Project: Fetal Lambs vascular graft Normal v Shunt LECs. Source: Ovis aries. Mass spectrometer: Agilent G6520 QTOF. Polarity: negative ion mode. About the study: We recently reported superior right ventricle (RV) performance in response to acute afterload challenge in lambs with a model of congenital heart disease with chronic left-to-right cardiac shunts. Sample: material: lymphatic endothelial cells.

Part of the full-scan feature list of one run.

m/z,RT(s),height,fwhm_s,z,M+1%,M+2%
438.865,146,1.3e3,14,-,-,-
176.044,146,1.3e3,12,-,-,-
158.919,146,1.3e3,33,-,-,-
285.030,146,1.1e3,8,-,-,-
486.940,146,1.1e3,10,-,-,-
226.955,146,1.0e3,33,-,-,-
204.909,146,1.0e3,8,-,-,-
215.038,146,1.0e3,14,-,-,-
494.928,147,1.3e3,13,-,-,-
440.939,147,1.1e3,12,-,-,-
520.932,147,9.0e2,26,-,-,-
522.927,147,8.9e2,14,-,-,-
262.929,147,8.4e2,16,-,-,-
156.951,148,1.7e3,13,-,-,-
480.907,148,9.5e2,11,-,-,-
230.947,148,8.8e2,14,-,-,-
228.948,148,8.4e2,18,-,-,-
530.955,148,8.4e2,20,-,-,-
209.067,149,1.6e3,35,-,-,-
155.947,149,1.4e3,21,-,-,-
444.933,149,1.3e3,37,-,-,-
233.047,149,1.3e3,18,-,-,-
293.191,150,1.7e3,7,-,-,-
173.025,150,1.4e3,9,-,-,-
229.949,150,1.3e3,10,-,-,-
176.930,150,1.0e3,26,-,-,-
232.925,151,8.6e2,8,-,-,-
520.938,151,8.3e2,9,-,-,-
363.010,152,1.7e3,32,-,-,-
184.961,152,1.5e3,30,-,-,-
1017.985,152,1.2e3,28,-,-,-
1042.034,152,1.1e3,33,-,-,-
253.027,152,9.8e2,14,-,-,-
466.893,152,9.4e2,6,-,-,-
978.977,153,1.8e3,441,-,-,-
445.188,153,1.7e3,28,-,-,-
496.915,153,1.3e3,14,-,-,-
440.935,153,1.3e3,9,-,-,-
373.256,153,1.2e3,24,-,-,-
317.083,153,1.2e3,19,-,-,-
1186.150,153,9.8e2,36,-,-,-
440.850,153,9.5e2,8,-,-,-
446.917,153,9.2e2,6,-,-,-
518.950,153,9.1e2,11,-,-,-
241.971,153,8.6e2,28,-,-,-
110.981,153,8.5e2,17,-,-,-
233.042,154,1.3e3,19,-,-,-
160.915,154,1.1e3,27,-,-,-
472.895,154,1.1e3,8,-,-,-
783.004,154,1.1e3,13,-,-,-
486.948,154,9.5e2,22,-,-,-
392.845,154,9.1e2,25,-,-,-
205.902,155,1.5e3,20,-,-,-
143.022,155,1.5e3,15,-,-,-
462.907,155,1.3e3,18,-,-,-
232.928,155,1.3e3,8,-,-,-
442.939,155,1.2e3,21,-,-,-
504.947,155,1.2e3,24,-,-,-
419.888,155,1.2e3,28,-,-,-
482.926,155,9.4e2,16,-,-,-
394.845,155,9.4e2,18,-,-,-
129.054,155,9.3e2,27,-,-,-
755.987,155,9.2e2,26,-,-,-
506.939,155,8.7e2,22,-,-,-
235.036,156,1.4e3,13,-,-,-
502.952,156,1.2e3,14,-,-,-
125.097,156,1.1e3,20,-,-,-
411.112,156,9.7e2,10,-,-,-
211.129,157,1.6e3,5,-,-,-
492.932,157,1.3e3,17,-,-,-
207.135,157,1.0e3,6,-,-,-
420.887,158,1.5e3,26,-,-,-
412.859,158,1.5e3,9,-,-,-
336.978,158,1.4e3,6,-,-,-
1006.022,158,1.4e3,25,-,-,-
280.053,158,1.2e3,7,-,-,-
269.245,158,1.1e3,54,-,-,-
156.948,158,1.1e3,16,-,-,-
256.898,158,1.0e3,41,-,-,-
262.933,158,1.0e3,7,-,-,-
390.832,158,9.6e2,15,-,-,-
169.086,158,9.4e2,12,-,-,-
129.015,158,8.5e2,14,-,-,-
203.905,159,1.7e3,17,-,-,-
418.893,159,1.5e3,11,-,-,-
176.985,159,1.5e3,9,-,-,-
289.968,159,1.4e3,19,-,-,-
185.151,159,1.1e3,24,-,-,-
312.174,159,1.1e3,11,-,-,-
291.966,159,1.0e3,13,-,-,-
335.225,159,1.0e3,24,-,-,-
1001.923,159,9.9e2,14,-,-,-
396.842,159,9.8e2,25,-,-,-
313.234,159,9.6e2,15,-,-,-
320.232,159,9.6e2,26,-,-,-
265.925,159,9.1e2,16,-,-,-
959.979,159,8.3e2,12,-,-,-
249.149,160,1.8e3,11,-,-,-
307.198,160,1.2e3,17,-,-,-
490.936,160,1.2e3,31,-,-,-
476.920,160,1.1e3,20,-,-,-
299.256,160,1.1e3,24,-,-,-
231.951,160,1.1e3,12,-,-,-
999.926,160,1.0e3,34,-,-,-
581.955,160,1.0e3,39,-,-,-
301.217,161,1.5e3,23,-,-,-
173.958,161,1.3e3,6,-,-,-
468.895,161,1.2e3,11,-,-,-
317.080,161,1.0e3,30,-,-,-
155.072,161,8.8e2,9,-,-,-
1022.059,161,8.6e2,27,-,-,-
357.262,161,8.3e2,13,-,-,-
91.035,162,1.7e3,11,-,-,-
480.915,162,1.6e3,19,-,-,-
135.971,162,1.5e3,40,-,-,-
187.097,162,1.5e3,14,-,-,-
1058.038,162,1.4e3,16,-,-,-
281.045,162,1.4e3,7,-,-,-
338.968,162,1.2e3,20,-,-,-
110.977,162,1.1e3,11,-,-,-
782.997,162,1.1e3,7,-,-,-
323.120,162,1.1e3,6,-,-,-
440.921,162,9.9e2,10,-,-,-
518.937,162,9.8e2,9,-,-,-
207.901,162,9.7e2,18,-,-,-
691.975,163,1.6e3,45,-,-,-
241.074,163,1.5e3,11,-,-,-
494.922,163,1.5e3,8,-,-,-
478.914,163,1.5e3,27,-,-,-
335.221,163,1.4e3,4,-,-,-
466.896,163,1.3e3,13,-,-,-
416.890,163,1.3e3,24,-,-,-
442.929,163,1.1e3,17,-,-,-
185.112,163,9.7e2,17,-,-,-
445.927,163,9.2e2,7,-,-,-
340.969,163,9.1e2,8,-,-,-
884.003,163,8.3e2,27,-,-,-
357.118,164,1.6e3,7,-,-,-
844.944,164,1.5e3,4,-,-,-
944.940,164,1.3e3,6,-,-,-
241.216,164,1.3e3,42,-,-,-
365.013,164,9.1e2,9,-,-,-
434.894,165,1.6e3,17,-,-,-
252.904,165,1.3e3,46,-,-,-
130.992,165,1.2e3,47,-,-,-
458.918,165,1.1e3,6,-,-,-
388.822,165,9.6e2,7,-,-,-
460.917,165,9.3e2,10,-,-,-
744.951,166,1.4e3,6,-,-,-
694.954,166,1.3e3,8,-,-,-
440.854,166,9.9e2,31,-,-,-
170.832,166,8.9e2,6,-,-,-
438.857,167,1.2e3,47,-,-,-
881.016,167,1.1e3,11,-,-,-
301.993,167,8.2e2,34,-,-,-
230.986,169,1.3e3,23,-,-,-
594.968,169,1.2e3,9,-,-,-
264.160,169,1.1e3,12,-,-,-
402.979,169,1.0e3,7,-,-,-
532.936,169,9.4e2,9,-,-,-
530.960,169,8.4e2,18,-,-,-
436.864,170,1.5e3,22,-,-,-
544.965,170,1.2e3,49,-,-,-
644.960,170,1.2e3,10,-,-,-
330.982,170,1.0e3,20,-,-,-
256.091,170,9.7e2,24,-,-,-
486.948,170,8.9e2,7,-,-,-
430.970,170,8.8e2,11,-,-,-
222.025,170,8.6e2,10,-,-,-
396.215,172,9.2e2,14,-,-,-
303.992,173,9.1e2,13,-,-,-
304.985,174,1.8e3,5,-,-,-
412.852,174,1.3e3,33,-,-,-
122.968,174,9.9e2,36,-,-,-
194.987,174,9.9e2,19,-,-,-
420.878,174,8.8e2,6,-,-,-
424.837,175,1.0e3,23,-,-,-
486.939,177,1.2e3,25,-,-,-
181.001,177,1.2e3,23,-,-,-
406.861,177,1.1e3,11,-,-,-
484.942,177,1.1e3,10,-,-,-
297.243,177,1.0e3,10,-,-,-
218.927,178,1.2e3,29,-,-,-
445.184,179,9.0e2,7,-,-,-
199.170,180,1.8e3,31,-,-,-
249.975,180,1.3e3,55,-,-,-
186.967,180,1.3e3,19,-,-,-
136.872,180,9.0e2,25,-,-,-
171.102,182,9.2e2,13,-,-,-
323.010,183,1.2e3,21,-,-,-
174.956,183,1.1e3,36,-,-,-
293.185,183,1.1e3,30,-,-,-
422.838,183,1.1e3,8,-,-,-
394.972,183,9.8e2,17,-,-,-
430.908,183,9.6e2,16,-,-,-
794.951,183,9.4e2,38,-,-,-
344.969,183,8.5e2,9,-,-,-
165.000,184,1.2e3,26,-,-,-
269.247,184,1.1e3,7,-,-,-
330.977,184,1.1e3,9,-,-,-
